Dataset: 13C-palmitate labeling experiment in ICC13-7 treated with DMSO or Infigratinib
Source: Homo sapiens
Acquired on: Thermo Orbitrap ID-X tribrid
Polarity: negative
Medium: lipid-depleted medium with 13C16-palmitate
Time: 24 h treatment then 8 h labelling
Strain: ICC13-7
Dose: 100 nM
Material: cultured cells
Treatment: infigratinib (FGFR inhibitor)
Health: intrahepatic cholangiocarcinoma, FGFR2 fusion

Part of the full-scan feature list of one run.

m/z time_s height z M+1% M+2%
202.079 37 9.5e4 - - -
202.079 47 9.4e4 - - -
202.079 55 9.4e4 - - -
100.986 68 6.8e5 1 1 -
188.939 68 5.9e5 1 2 1
166.957 68 2.8e5 1 2 -
115.921 68 1.4e5 1 2 -
144.975 68 1.4e5 1 3 2
124.984 68 1.1e5 - - -
167.932 68 9.3e4 - - -
135.945 68 9.2e4 - - -
146.966 69 1.1e6 - - -
134.895 69 5.8e5 1 1 1
122.968 69 2.7e5 - - -
105.989 69 1.3e5 - - -
175.043 69 1.2e5 - - -
134.895 70 1.2e6 1 0 1
116.928 71 8.7e5 1 0 1
161.914 71 5.9e5 1 1 3
134.895 71 5.0e5 1 0 -
122.968 71 1.9e5 - - -
84.951 73 5.6e5 - - -
100.986 73 5.6e5 - - -
175.043 73 4.3e5 - - -
207.069 73 2.1e5 - - -
161.914 74 8.6e5 - - -
117.929 74 3.1e5 - - -
135.945 74 1.1e5 - - -
134.895 75 1.1e6 1 0 17
76.970 75 1.1e6 - - -
175.043 75 5.4e5 - - -
116.928 76 1.0e6 1 0 8
134.895 76 5.4e5 - - -
117.929 76 1.2e5 - - -
82.954 78 1.2e6 - - -
146.966 78 7.1e5 - - -
122.967 78 1.4e5 - - -
175.043 79 6.6e5 - - -
134.895 79 5.6e5 - - -
136.892 79 4.5e5 - - -
117.929 79 3.4e5 1 7 -
141.924 79 1.8e5 - - -
114.934 79 1.6e5 - - -
135.895 79 1.3e5 - - -
135.945 79 1.3e5 1 5 36
134.895 80 1.3e6 - - -
76.970 80 1.3e6 - - -
116.928 81 1.2e6 1 0 7
134.895 81 6.7e5 - - -
146.966 81 2.9e5 - - -
136.892 81 2.3e5 - - -
141.924 81 1.5e5 1 2 1
117.929 83 3.8e5 1 5 -
100.986 83 3.6e5 1 1 -
146.966 84 4.9e5 - - -
136.892 84 2.4e5 - - -
175.043 85 7.3e5 1 0 3
117.929 85 3.9e5 1 5 -
141.924 85 2.0e5 1 1 3
99.926 85 1.5e5 - - -
95.980 85 1.2e5 - - -
161.914 86 1.4e5 - - -
103.040 86 9.2e4 1 5 -
135.895 86 8.0e4 - - -
76.970 88 1.5e6 - - -
175.043 88 9.4e5 1 0 2
212.075 88 8.3e5 - - -
207.069 88 4.6e5 - - -
114.934 88 1.9e5 - - -
135.945 88 1.5e5 - - -
132.900 88 9.4e4 - - -
117.929 89 4.5e5 - - -
141.924 89 1.7e5 - - -
135.895 89 1.1e5 - - -
144.975 89 1.0e5 - - -
175.043 90 9.4e5 1 5 2
135.895 90 2.7e5 - - -
114.934 90 2.6e5 - - -
255.233 90 2.6e5 - - -
141.924 90 2.4e5 - - -
118.927 90 1.1e5 - - -
112.986 90 9.4e4 - - -
112.052 90 8.4e4 1 7 -
116.928 91 7.9e5 - - -
175.043 91 1.9e5 - - -
134.895 93 1.1e6 - - -
310.155 93 7.1e5 - - -
317.139 93 4.9e5 - - -
183.011 93 4.8e5 - - -
311.157 93 4.8e5 - - -
141.924 93 1.7e5 - - -
123.989 93 1.4e5 - - -
298.943 95 1.5e6 - - -
637.360 95 1.4e6 - - -
324.172 95 1.2e6 - - -
373.169 95 7.3e5 - - -
311.160 95 7.3e5 - - -
81.297 95 6.1e5 - - -
337.184 95 5.3e5 - - -
595.313 95 4.9e5 - - -
116.928 96 6.5e5 1 0 3
77.792 98 1.6e6 - - -
339.163 98 1.6e6 - - -
77.793 98 1.4e6 - - -
298.161 98 1.1e6 - - -
74.288 98 9.5e5 - - -
74.289 98 9.1e5 - - -
81.296 98 5.9e5 - - -
295.143 98 4.4e5 - - -
78.043 98 3.6e5 - - -
78.043 98 2.8e5 - - -
162.066 98 1.6e5 - - -
134.895 99 3.7e5 - - -
321.153 101 1.4e6 - - -
202.082 101 5.8e5 - - -
353.143 101 5.0e5 - - -
297.117 101 4.0e5 - - -
249.150 101 3.4e5 - - -
168.989 101 3.0e5 - - -
255.070 103 1.5e6 - - -
357.138 103 1.4e6 - - -
303.106 103 1.1e6 - - -
269.085 103 1.1e6 - - -
339.127 103 1.0e6 - - -
355.158 103 1.0e6 - - -
291.106 103 8.4e5 - - -
255.106 103 8.3e5 - - -
305.122 103 8.1e5 - - -
371.153 103 7.6e5 - - -
134.895 103 7.5e5 - - -
249.113 103 7.5e5 - - -
279.106 103 6.2e5 - - -
175.043 103 5.1e5 - - -
301.090 103 5.0e5 - - -
241.145 103 3.8e5 - - -
195.139 103 2.4e5 - - -
176.047 103 1.4e5 - - -
117.929 103 1.3e5 - - -
148.952 104 2.5e5 - - -
341.143 106 1.6e6 1 33 -
239.129 106 1.2e6 - - -
263.075 106 1.0e6 - - -
327.127 106 9.0e5 - - -
287.075 106 8.6e5 - - -
283.101 106 7.1e5 - - -
309.171 106 6.9e5 - - -
253.090 106 6.4e5 - - -
285.207 106 6.1e5 - - -
269.140 106 5.4e5 - - -
319.137 106 4.3e5 - - -
369.138 106 3.8e5 - - -
197.155 106 3.1e5 - - -
279.160 106 3.0e5 - - -
183.012 106 2.8e5 - - -
167.038 106 2.6e5 - - -
297.162 106 2.0e5 - - -
160.936 106 1.3e5 - - -
137.892 106 1.1e5 - - -
135.895 106 9.3e4 - - -
162.983 106 1.4e6 1 11 7
116.929 106 4.3e5 1 0 -
134.895 106 2.2e5 - - -
343.158 108 9.3e5 - - -
297.148 108 9.0e5 - - -
167.038 108 8.1e5 - - -
357.174 108 7.5e5 - - -
311.163 108 7.2e5 - - -
185.155 108 6.1e5 - - -
355.122 108 5.7e5 - - -
265.145 108 5.3e5 - - -
153.023 108 5.2e5 - - -
447.134 108 4.5e5 - - -
241.217 108 4.4e5 - - -
183.103 108 4.4e5 - - -
255.160 108 4.3e5 - - -
241.108 108 4.2e5 - - -
171.139 108 3.3e5 - - -
285.117 108 2.2e5 - - -
162.985 108 2.2e5 - - -
195.030 108 1.6e5 - - -
186.158 108 1.5e5 - - -
165.092 108 1.5e5 - - -
181.124 108 1.2e5 - - -
307.192 108 1.1e5 - - -
182.082 108 1.1e5 - - -
179.071 108 9.7e4 - - -
100.934 108 9.1e4 - - -
189.604 108 8.8e4 - - -
175.043 109 1.2e5 - - -
257.176 111 1.3e6 - - -
319.228 111 1.3e6 1 29 -
76.970 111 1.2e6 - - -
229.145 111 1.1e6 - - -
213.186 111 9.9e5 1 17 -
247.043 111 8.0e5 - - -
335.223 111 6.9e5 - - -
271.228 111 6.5e5 - - -
285.171 111 6.2e5 - - -
248.581 111 5.3e5 - - -
185.082 111 5.2e5 - - -
267.160 111 5.0e5 - - -
165.023 111 3.5e5 - - -
329.143 111 3.4e5 - - -
213.113 111 3.1e5 - - -
281.139 111 2.7e5 - - -
229.181 111 2.5e5 - - -
82.954 111 2.1e5 - - -
236.105 111 2.1e5 - - -
255.197 111 2.0e5 - - -
157.087 111 1.9e5 - - -
171.103 111 1.4e5 - - -
154.022 111 9.8e4 - - -
134.895 111 9.7e5 - - -
187.007 111 8.2e5 - - -
175.043 111 7.7e5 - - -
117.929 111 4.2e5 - - -
173.118 111 4.2e5 - - -
183.139 111 3.9e5 - - -
182.010 111 2.6e5 - - -
135.895 111 2.2e5 - - -
132.900 111 9.3e4 - - -
235.043 113 1.1e6 - - -
169.123 113 6.4e5 - - -
269.049 113 5.0e5 - - -
215.002 113 4.7e5 - - -
197.155 113 2.6e5 - - -
253.145 113 2.5e5 - - -
337.238 113 1.5e5 - - -
202.077 114 1.5e5 - - -
198.088 115 3.5e5 - - -
183.139 115 2.5e5 - - -
226.067 115 2.2e5 - - -
202.074 115 1.5e5 - - -
100.986 115 8.8e4 - - -
183.033 115 8.2e4 - - -
141.924 116 3.2e5 - - -
189.113 116 2.0e5 - - -
179.035 116 1.7e5 - - -
103.040 116 1.1e5 - - -
202.075 117 1.9e5 - - -
199.134 117 1.8e5 - - -
97.960 117 1.2e5 - - -
305.212 117 1.1e5 - - -
143.108 118 1.5e6 - - -
202.080 118 4.4e5 - - -
307.053 119 8.7e5 - - -
144.111 119 7.8e5 - - -
96.961 119 7.7e5 - - -
98.956 119 7.0e5 - - -
227.129 119 5.8e5 - - -
112.986 119 4.7e5 1 14 -
177.092 119 4.6e5 - - -
155.108 119 3.7e5 - - -
141.924 119 2.2e5 - - -
199.043 119 1.6e5 - - -
95.952 119 1.2e5 - - -
187.098 120 7.3e5 - - -
153.021 120 6.5e5 - - -
188.039 120 6.3e5 - - -
165.019 120 3.5e5 - - -
196.025 121 1.1e6 - - -
267.197 121 1.1e6 - - -
172.991 121 1.1e6 - - -
171.103 121 8.5e5 - - -
201.113 121 6.7e5 - - -
68.996 121 6.1e5 - - -
185.155 121 5.6e5 - - -
173.082 121 3.4e5 - - -
252.948 121 3.1e5 - - -
192.049 121 2.4e5 - - -
184.083 121 2.2e5 2 17 -
357.138 121 1.2e5 - - -
158.127 122 1.0e6 1 7 -
154.022 122 3.6e5 - - -
196.025 123 8.2e5 - - -
181.123 123 7.3e5 - - -
188.039 123 5.9e5 1 22 14
211.098 123 5.3e5 - - -
185.028 123 4.1e5 - - -
213.077 123 2.9e5 - - -
159.066 123 2.8e5 - - -
255.088 123 2.5e5 - - -
181.018 123 1.7e5 - - -
199.061 123 1.4e5 - - -
151.040 123 1.4e5 - - -
211.134 123 1.2e5 - - -
241.018 123 1.2e5 - - -
229.181 123 9.7e4 - - -
191.049 123 9.2e4 - - -
225.023 123 8.7e4 - - -
188.101 123 8.2e4 - - -
144.111 124 1.5e6 1 8 -
215.165 126 1.3e6 1 13 -
160.897 126 1.2e6 - - -
255.033 126 1.0e6 - - -
241.072 126 8.3e5 - - -
120.901 126 5.3e5 - - -
217.108 126 4.9e5 - - -
185.118 126 4.8e5 - - -
143.109 126 4.2e5 1 13 -
225.113 126 3.6e5 - - -
224.894 126 3.4e5 - - -
185.028 126 3.3e5 - - -
249.078 126 3.3e5 - - -
234.064 126 3.3e5 - - -
163.076 126 2.8e5 - - -
182.046 126 2.7e5 - - -
142.095 126 2.3e5 1 15 -
231.160 126 1.8e5 - - -
195.139 126 1.6e5 - - -
171.104 126 1.5e5 - - -
217.145 126 1.4e5 - - -
251.093 126 1.4e5 - - -
172.142 126 1.2e5 - - -
160.106 126 1.1e5 - - -
167.002 126 1.0e5 - - -
143.111 126 1.0e5 - - -
143.110 126 1.0e5 - - -
139.077 126 9.8e4 - - -
151.076 126 9.8e4 - - -
116.928 126 1.2e6 - - -
162.894 128 9.9e5 - - -
120.901 128 5.8e5 - - -
215.002 128 3.6e5 - - -
164.891 128 3.6e5 - - -
222.897 128 3.1e5 - - -
196.025 128 3.1e5 - - -
155.071 128 3.0e5 - - -
169.123 128 2.4e5 - - -
289.202 128 2.1e5 - - -
277.181 128 1.9e5 - - -
223.098 128 1.8e5 - - -
156.067 128 1.5e5 - - -
285.080 128 1.2e5 - - -
271.065 128 1.1e5 - - -
159.103 129 1.3e6 - - -
134.895 129 7.6e5 - - -
141.924 129 2.4e5 - - -
193.051 129 1.6e5 - - -
188.986 129 1.1e5 - - -
184.083 129 1.0e5 - - -
307.112 130 9.9e5 1 16 -
207.069 130 4.6e5 - - -
117.929 130 4.0e5 - - -
201.077 130 4.0e5 1 25 -
155.108 130 3.6e5 - - -
203.129 130 3.0e5 - - -
203.092 130 2.6e5 - - -
243.070 130 2.4e5 - - -
227.093 130 2.2e5 - - -
135.895 130 2.2e5 - - -
197.118 130 2.1e5 - - -
197.082 130 2.1e5 - - -
180.034 130 2.0e5 - - -
155.035 130 1.4e5 - - -
257.049 130 1.2e5 - - -
84.951 130 1.1e5 - - -
216.854 130 1.1e5 - - -
216.994 130 1.1e5 - - -
86.000 130 9.7e4 - - -
134.895 131 1.2e6 - - -
159.066 131 8.6e5 1 7 -
143.109 131 5.9e5 - - -
187.098 131 5.8e5 - - -
185.082 131 4.7e5 1 15 -
121.030 131 4.3e5 1 13 -
157.051 131 3.1e5 - - -
202.081 131 1.8e5 - - -
195.030 131 1.2e5 - - -
202.073 131 8.3e4 - - -
76.970 132 1.5e6 - - -
175.098 132 5.0e5 1 10 35
177.076 132 4.6e5 2 18 -
141.003 132 4.5e5 - - -
99.926 132 1.9e5 - - -
253.108 132 1.8e5 - - -
212.051 132 1.8e5 - - -
229.108 132 1.8e5 - - -
94.982 132 1.3e5 - - -
215.129 132 1.1e5 - - -
269.139 132 1.0e5 - - -
213.078 132 1.0e5 - - -
192.067 132 8.6e4 - - -
194.906 132 8.5e4 - - -
127.076 133 1.1e6 - - -
175.043 133 1.0e6 - - -
173.118 133 6.4e5 1 10 -
187.134 133 2.4e5 1 20 -
161.082 133 1.2e5 - - -
103.040 133 1.1e5 - - -
100.986 133 1.1e5 - - -
157.087 134 9.7e5 - - -
145.087 134 8.5e5 - - -
183.103 134 3.3e5 - - -
174.023 134 2.2e5 - - -
114.934 134 2.0e5 - - -
167.108 134 1.7e5 - - -
139.003 134 1.4e5 - - -
328.979 134 1.3e5 - - -
277.129 134 9.8e4 - - -
